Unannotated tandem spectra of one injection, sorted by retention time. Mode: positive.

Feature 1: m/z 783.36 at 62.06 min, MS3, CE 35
dominant (>20%): m/z 763.153, 705.598, 536.619
intermediate (5-20%): m/z 741.130, 599.785, 280.835

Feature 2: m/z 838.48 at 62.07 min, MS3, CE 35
dominant (>20%): m/z 594.433, 577.363
intermediate (5-20%): m/z 609.392, 365.283, 820.952, 821.633, 581.551
minor (<5%): m/z 741.503, 440.530, 337.174, 706.324, 423.369, 462.093, 399.283, 512.663

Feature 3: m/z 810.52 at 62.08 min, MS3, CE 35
dominant (>20%): m/z 697.575, 516.339, 634.705, 651.571, 776.619, 686.709, 793.430
intermediate (5-20%): m/z 499.353, 770.027, 795.894, 620.710, 746.622, 714.568, 758.728, 434.498, 260.826, 792.711, 764.868, 698.853, 777.780, 775.911, 451.470

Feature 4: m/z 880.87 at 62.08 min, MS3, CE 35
dominant (>20%): m/z 820.530, 703.110, 859.144
intermediate (5-20%): m/z 270.199, 724.990

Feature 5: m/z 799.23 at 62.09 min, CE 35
dominant (>20%): m/z 783.792, 779.521, 781.937, 769.102, 745.567, 784.930, 785.750, 774.078, 770.582, 405.773, 739.124, 550.515, 713.586, 760.921, 766.783, 786.729, 667.553, 764.669, 728.482, 740.116, 771.783, 752.603

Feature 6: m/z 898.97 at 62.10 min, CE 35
dominant (>20%): m/z 810.593, 864.853, 878.682, 835.146, 811.539, 882.514, 861.933, 848.439, 863.196, 869.410, 830.880, 805.168, 845.881, 880.604, 887.898, 843.353, 867.518, 667.780
intermediate (5-20%): m/z 881.481, 874.918, 795.424, 836.449

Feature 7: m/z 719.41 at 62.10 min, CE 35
dominant (>20%): m/z 707.519, 709.274, 706.774
intermediate (5-20%): m/z 405.920, 694.201, 705.023, 698.244, 708.285, 691.695, 550.424, 675.797, 694.875, 577.411, 667.711, 705.641
minor (<5%): m/z 688.600, 668.741, 685.567, 684.463, 713.822, 643.879, 526.476

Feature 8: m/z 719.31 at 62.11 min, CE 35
dominant (>20%): m/z 707.333, 709.320, 705.373
intermediate (5-20%): m/z 708.117, 694.826, 706.167, 704.405, 405.932, 698.357, 692.019, 692.723, 550.334, 682.120, 696.131, 701.861, 675.853
minor (<5%): m/z 696.864, 693.668, 668.608, 710.805, 658.617, 644.520

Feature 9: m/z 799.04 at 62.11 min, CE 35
dominant (>20%): m/z 783.630, 785.235, 760.228, 406.042, 774.514, 781.532, 773.750, 788.382, 746.480, 745.546, 761.778, 778.017, 713.565, 702.032, 789.043, 739.140, 778.706, 673.627, 714.702, 701.073, 720.574, 768.484

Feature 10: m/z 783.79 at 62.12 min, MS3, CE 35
dominant (>20%): m/z 774.539, 765.452
intermediate (5-20%): m/z 753.908

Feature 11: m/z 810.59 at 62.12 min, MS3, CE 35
dominant (>20%): m/z 697.571, 360.239, 341.721, 534.544, 499.130, 635.453, 434.366, 636.393
intermediate (5-20%): m/z 662.454, 678.664, 634.553, 212.517, 520.371, 677.446, 301.262, 679.366, 680.723, 776.713, 581.155
minor (<5%): m/z 340.358

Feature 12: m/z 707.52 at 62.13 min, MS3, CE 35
dominant (>20%): m/z 691.791, 667.663, 673.280, 690.829, 692.434
intermediate (5-20%): m/z 697.781, 696.874, 521.965, 634.593, 661.055, 605.763, 687.993, 550.758, 693.078, 639.251, 313.004, 677.937, 569.656, 684.181, 552.923, 588.778, 583.251

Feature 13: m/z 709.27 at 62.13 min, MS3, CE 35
dominant (>20%): m/z 695.796, 697.942, 598.852, 667.762, 688.911, 674.643, 426.969, 601.354, 685.414, 665.370, 657.094, 651.390, 623.652, 675.329
intermediate (5-20%): m/z 487.622, 689.535, 389.962, 588.190, 619.526, 698.947, 676.732, 686.560

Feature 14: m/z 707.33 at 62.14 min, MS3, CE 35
dominant (>20%): m/z 690.566, 692.932, 679.494, 695.246, 684.137, 696.397, 681.812, 630.791, 698.584, 657.945, 694.294, 616.646, 664.843, 692.280, 554.527, 546.064, 697.120, 668.586
intermediate (5-20%): m/z 678.018, 640.166, 656.479, 541.329

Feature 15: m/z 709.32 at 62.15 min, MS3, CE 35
dominant (>20%): m/z 662.674, 656.018, 694.774, 551.441, 691.809, 646.878, 667.648
intermediate (5-20%): m/z 587.736, 473.818, 516.354, 582.602, 666.686, 619.838, 573.342, 328.956

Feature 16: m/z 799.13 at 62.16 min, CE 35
dominant (>20%): m/z 779.282, 785.269, 781.277, 783.317, 405.790, 771.292, 739.675, 745.501, 768.790, 773.944, 784.095, 713.542, 765.011, 769.833, 778.252, 667.648, 766.381
intermediate (5-20%): m/z 761.456, 786.812, 760.011, 734.518, 736.145

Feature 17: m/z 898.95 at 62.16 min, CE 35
dominant (>20%): m/z 810.580, 881.009, 811.659, 835.251, 883.077, 878.646, 830.620, 739.174, 864.189, 857.859, 864.878, 869.507, 874.560, 836.698, 809.604, 872.017, 881.792, 883.908, 888.094
intermediate (5-20%): m/z 862.416, 888.987, 768.809

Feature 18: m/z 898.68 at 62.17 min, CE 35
dominant (>20%): m/z 882.932, 810.574, 881.036, 874.393, 811.653, 865.320, 835.242, 864.653, 868.883, 855.286, 862.171
intermediate (5-20%): m/z 806.763, 863.990, 881.781, 831.288, 802.321, 887.263, 884.335, 837.142, 886.410, 836.160, 859.364

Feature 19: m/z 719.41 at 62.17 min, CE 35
dominant (>20%): m/z 707.587, 709.240, 706.785, 705.416
intermediate (5-20%): m/z 704.166, 694.665, 405.987, 550.563, 695.795, 697.112, 691.733, 643.667, 710.905, 701.285

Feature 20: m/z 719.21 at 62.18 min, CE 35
dominant (>20%): m/z 707.476, 709.200, 705.431, 706.835
intermediate (5-20%): m/z 405.896, 550.263, 693.012, 698.383, 701.564, 667.810, 690.344, 704.351, 683.629, 694.091

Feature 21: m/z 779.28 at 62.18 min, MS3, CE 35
dominant (>20%): m/z 760.813, 566.584

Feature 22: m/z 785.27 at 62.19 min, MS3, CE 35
dominant (>20%): m/z 776.597, 721.981, 698.463, 713.976, 343.323, 442.719, 761.082, 525.299, 551.648, 406.696, 728.090

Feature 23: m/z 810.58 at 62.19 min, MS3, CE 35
dominant (>20%): m/z 680.616, 794.819, 697.490, 474.445, 482.591, 698.532, 430.899, 634.370, 359.092, 516.458, 499.438, 434.635, 696.416, 765.373, 478.372, 792.578
intermediate (5-20%): m/z 473.312, 677.468, 662.603, 560.518, 468.027

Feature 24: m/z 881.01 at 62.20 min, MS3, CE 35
dominant (>20%): m/z 584.485, 781.833, 480.426, 863.520, 616.549, 740.610
intermediate (5-20%): m/z 488.176, 589.198, 701.334, 660.408, 263.940

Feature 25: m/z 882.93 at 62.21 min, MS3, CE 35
dominant (>20%): m/z 860.045, 862.031, 614.732
intermediate (5-20%): m/z 810.906

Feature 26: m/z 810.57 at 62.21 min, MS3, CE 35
dominant (>20%): m/z 516.576, 679.470, 697.446, 793.442, 517.439, 636.153, 637.569, 488.484, 680.510, 750.750
intermediate (5-20%): m/z 794.685, 499.231, 492.534, 357.482, 572.629, 792.655, 619.200, 776.362, 550.756, 698.590, 356.272, 696.396

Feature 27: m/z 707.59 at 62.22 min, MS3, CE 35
dominant (>20%): m/z 693.536, 692.820, 684.150, 595.536, 670.164, 691.878, 689.510, 690.994, 667.411, 619.383, 567.617, 579.523, 483.023, 639.708, 677.342, 695.802, 653.049, 452.435, 694.275, 614.990, 522.642
intermediate (5-20%): m/z 651.864

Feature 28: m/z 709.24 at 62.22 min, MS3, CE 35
dominant (>20%): m/z 698.170, 694.878, 628.029, 681.747, 640.956, 552.975, 691.658, 689.616, 582.168, 673.157, 678.277, 665.115, 700.434, 671.121
intermediate (5-20%): m/z 600.896, 599.540, 662.420, 674.586, 435.611, 684.496, 667.405, 686.703

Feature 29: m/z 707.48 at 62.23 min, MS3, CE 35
dominant (>20%): m/z 566.014, 691.876, 598.441, 666.165, 550.644, 676.333, 570.619, 679.845, 604.540, 599.054, 454.960, 667.854, 695.966, 689.717, 582.042, 556.456, 684.628
intermediate (5-20%): m/z 612.557, 661.325, 697.782, 256.279, 536.699

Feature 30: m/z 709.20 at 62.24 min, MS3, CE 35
dominant (>20%): m/z 691.858, 588.118, 692.854, 696.201, 657.606, 694.095, 698.343, 521.942, 557.664, 665.045, 690.910, 561.453, 596.342, 616.305, 658.631, 696.825
intermediate (5-20%): m/z 668.275, 685.648, 609.689, 684.658, 624.441, 701.655

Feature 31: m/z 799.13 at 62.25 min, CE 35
dominant (>20%): m/z 779.247, 771.292, 785.259, 781.568, 406.071, 745.578, 765.631, 768.976, 713.604, 769.878, 784.114, 786.491, 762.919, 783.364, 763.810, 733.309, 777.175, 782.232, 740.072, 652.668, 787.796, 774.634

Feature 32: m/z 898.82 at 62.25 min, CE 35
dominant (>20%): m/z 810.609, 864.543, 874.635, 811.453, 880.674, 867.474, 882.673, 879.063, 760.263, 869.385, 881.546, 863.113, 739.415, 862.131
intermediate (5-20%): m/z 886.871, 883.529, 713.497, 834.830, 406.037, 830.741, 805.714, 827.842

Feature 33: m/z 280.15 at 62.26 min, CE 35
dominant (>20%): m/z 234.048, 262.019
minor (<5%): m/z 166.077, 132.032

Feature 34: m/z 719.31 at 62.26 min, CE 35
dominant (>20%): m/z 709.280, 707.344, 708.275, 706.404, 705.434
intermediate (5-20%): m/z 710.036, 659.982, 522.215, 689.546, 684.196, 602.007, 703.457, 673.412, 550.445, 406.423, 405.780, 692.867, 664.509, 657.593, 696.602
minor (<5%): m/z 690.961, 652.844

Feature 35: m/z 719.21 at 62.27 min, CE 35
dominant (>20%): m/z 707.338, 709.298
intermediate (5-20%): m/z 705.652, 706.498, 405.775, 710.113, 695.782, 687.603, 668.625, 696.969, 697.950, 664.982
minor (<5%): m/z 663.184, 653.308, 628.550, 517.682, 694.949, 692.956, 550.441, 406.694, 660.248, 624.966

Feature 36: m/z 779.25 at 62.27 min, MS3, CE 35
dominant (>20%): m/z 761.784, 760.850, 740.207, 743.961, 424.447
intermediate (5-20%): m/z 535.669, 376.426, 367.342, 742.464

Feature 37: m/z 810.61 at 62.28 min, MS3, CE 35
dominant (>20%): m/z 516.536, 697.444, 635.665, 679.519, 651.601, 662.432
intermediate (5-20%): m/z 788.536, 517.676, 793.705, 634.444, 698.949, 385.342, 295.083, 681.312, 663.747, 664.391, 747.970, 549.382, 488.118, 650.340, 386.320, 261.276

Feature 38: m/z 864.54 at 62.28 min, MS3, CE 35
dominant (>20%): m/z 813.407, 698.114, 831.400, 730.800
intermediate (5-20%): m/z 724.737, 578.585
minor (<5%): m/z 425.694

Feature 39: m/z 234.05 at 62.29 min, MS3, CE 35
dominant (>20%): m/z 85.933, 119.970, 177.985, 216.154
intermediate (5-20%): m/z 165.978
minor (<5%): m/z 174.006, 147.919, 116.916, 159.728, 206.284, 202.293, 217.102, 205.630, 120.976, 112.042, 157.151

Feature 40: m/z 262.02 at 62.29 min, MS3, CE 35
dominant (>20%): m/z 234.091
intermediate (5-20%): m/z 216.129
minor (<5%): m/z 244.101, 148.105

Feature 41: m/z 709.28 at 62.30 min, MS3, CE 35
dominant (>20%): m/z 676.798, 589.818, 673.677, 526.437, 652.750, 604.492, 686.132
intermediate (5-20%): m/z 683.895, 265.963, 508.483, 680.630, 642.703, 643.915, 397.849, 457.880, 645.992
minor (<5%): m/z 270.155, 667.684

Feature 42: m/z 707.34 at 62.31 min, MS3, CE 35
dominant (>20%): m/z 695.422, 692.721, 694.012, 662.078, 678.619, 624.729, 571.885, 623.455, 656.593, 550.341, 673.346, 570.323, 698.326, 441.274, 601.086, 424.370, 676.727, 389.371, 551.822, 698.942
intermediate (5-20%): m/z 498.773, 226.317

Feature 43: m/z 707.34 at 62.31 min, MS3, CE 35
dominant (>20%): m/z 693.848, 691.826, 659.933, 695.974, 693.070
intermediate (5-20%): m/z 596.569, 667.316, 628.479, 605.208, 553.127, 546.278, 519.484, 697.407, 667.959, 663.231, 588.517, 664.773, 651.300, 524.531, 656.128, 591.768, 600.709

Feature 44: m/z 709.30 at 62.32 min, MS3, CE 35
dominant (>20%): m/z 696.352, 681.128, 587.452, 486.302, 555.469, 667.056, 565.568, 252.193

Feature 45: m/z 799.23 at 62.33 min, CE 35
dominant (>20%): m/z 785.049, 765.305, 768.942, 783.762, 788.192, 767.057, 781.281, 783.121, 786.064, 739.369, 779.751, 778.890, 775.068, 734.217, 405.752, 771.436, 759.907, 778.059, 725.032, 770.383, 773.537, 782.119

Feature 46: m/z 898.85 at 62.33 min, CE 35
dominant (>20%): m/z 881.205, 810.560, 883.179, 811.438, 845.752, 870.314, 722.874, 857.798, 861.539, 864.965, 835.092, 837.085
intermediate (5-20%): m/z 869.370, 794.663, 808.025, 701.866, 885.199, 860.431, 887.707, 812.802, 406.238, 874.922

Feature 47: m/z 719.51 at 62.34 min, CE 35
dominant (>20%): m/z 707.451, 709.391, 708.708, 705.697
intermediate (5-20%): m/z 405.994, 696.217, 694.753, 692.853, 704.537, 550.546, 643.965, 706.693, 710.506, 691.251, 685.689, 702.739
minor (<5%): m/z 696.995, 624.706, 676.868, 587.847, 652.994, 698.333

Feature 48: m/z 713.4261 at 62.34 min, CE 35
dominant (>20%): m/z 596.253, 695.385, 441.411
intermediate (5-20%): m/z 483.180
minor (<5%): m/z 664.846, 699.299, 455.132, 679.396, 611.813, 568.233, 684.211, 697.677, 702.788, 681.608, 426.424, 324.155, 608.962, 701.858, 565.721, 704.669, 600.430, 370.108

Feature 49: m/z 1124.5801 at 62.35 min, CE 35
dominant (>20%): m/z 880.552, 1071.807, 1062.980, 1061.715, 953.820, 1011.684, 912.354, 1065.128, 946.070, 1068.337, 827.808, 909.417, 1090.067, 1064.095, 879.318
intermediate (5-20%): m/z 761.990, 1107.734, 1007.473, 1019.217, 838.494, 875.275, 821.414

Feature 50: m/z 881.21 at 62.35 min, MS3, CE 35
dominant (>20%): m/z 863.395, 855.577, 699.638, 790.702, 554.784, 798.675, 776.979, 696.546, 731.459, 843.875
intermediate (5-20%): m/z 782.296, 310.737, 456.525

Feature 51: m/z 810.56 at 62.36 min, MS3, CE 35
dominant (>20%): m/z 516.622, 697.478, 662.732, 499.554, 451.633, 261.037, 473.052, 679.496, 593.389, 713.870
intermediate (5-20%): m/z 495.483, 634.275, 724.372, 619.743, 651.259, 302.819, 474.371, 617.237, 488.257, 387.205, 235.384, 698.499

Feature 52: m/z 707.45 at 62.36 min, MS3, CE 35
dominant (>20%): m/z 689.555, 630.597, 622.652, 667.683, 694.255, 690.244, 691.279, 697.104, 661.344, 684.534, 673.075, 436.708, 566.685, 506.005, 693.346
intermediate (5-20%): m/z 593.554, 673.774, 646.448, 659.027, 651.791, 480.204, 677.090

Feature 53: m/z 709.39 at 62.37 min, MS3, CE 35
dominant (>20%): m/z 698.118, 696.823, 678.831, 700.615, 635.135, 694.421, 689.664, 664.703, 657.624, 673.058, 691.975, 658.569, 693.808, 682.326
intermediate (5-20%): m/z 514.798, 699.730, 539.826, 526.631, 640.239, 597.704, 415.871, 536.354

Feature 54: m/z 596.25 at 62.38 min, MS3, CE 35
dominant (>20%): m/z 483.193
intermediate (5-20%): m/z 568.201
minor (<5%): m/z 324.126, 296.334, 455.232, 211.112, 370.180, 182.960

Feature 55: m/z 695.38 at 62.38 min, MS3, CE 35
dominant (>20%): m/z 596.240
intermediate (5-20%): m/z 423.232, 483.277, 588.343
minor (<5%): m/z 227.008, 595.264, 567.999, 667.441, 255.041

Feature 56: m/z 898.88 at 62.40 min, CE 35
dominant (>20%): m/z 810.637, 878.582, 811.613, 882.773, 835.187, 881.711, 864.472, 813.961, 880.993, 867.257, 405.843, 880.172, 867.878, 857.623, 788.238, 812.619
intermediate (5-20%): m/z 741.028, 887.759, 861.861, 846.212, 886.706, 740.057

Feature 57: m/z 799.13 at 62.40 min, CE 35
dominant (>20%): m/z 779.320, 771.199, 406.028, 787.999, 781.262, 785.638, 781.929, 763.791, 782.992, 749.136, 787.003, 766.794, 745.352, 738.845, 784.762, 652.922, 783.759, 789.788, 757.380, 639.490, 713.476, 643.601

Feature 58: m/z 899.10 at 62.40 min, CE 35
dominant (>20%): m/z 810.536, 881.198, 864.815, 882.186, 811.497, 869.393, 883.147, 887.720, 835.793, 863.451, 886.917, 668.686, 830.884, 870.056, 754.425, 848.492, 702.172, 854.055
intermediate (5-20%): m/z 859.101, 874.693, 884.155, 806.502

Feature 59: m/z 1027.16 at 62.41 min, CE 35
dominant (>20%): m/z 914.609, 1008.964, 810.667, 1006.745, 1011.708
intermediate (5-20%): m/z 923.578, 1001.399, 1003.907, 1007.860, 985.385, 1002.222, 994.664, 960.076, 956.255, 1011.038, 986.964, 811.813, 932.634, 739.269, 924.462, 868.679, 953.839

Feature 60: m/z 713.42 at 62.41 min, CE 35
dominant (>20%): m/z 596.334, 441.384, 695.375
intermediate (5-20%): m/z 483.193
minor (<5%): m/z 568.231, 681.653, 677.459, 693.542, 507.307, 699.192, 697.866, 662.239, 324.387, 455.053, 210.961, 370.205, 671.924, 572.989, 704.098

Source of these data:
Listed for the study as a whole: food metagenome, blank sample
MS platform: LTQ-FT (Thermo Fisher Scientific)
Sample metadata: food: Cheese (Parmesan); organism: food metagenome
Study: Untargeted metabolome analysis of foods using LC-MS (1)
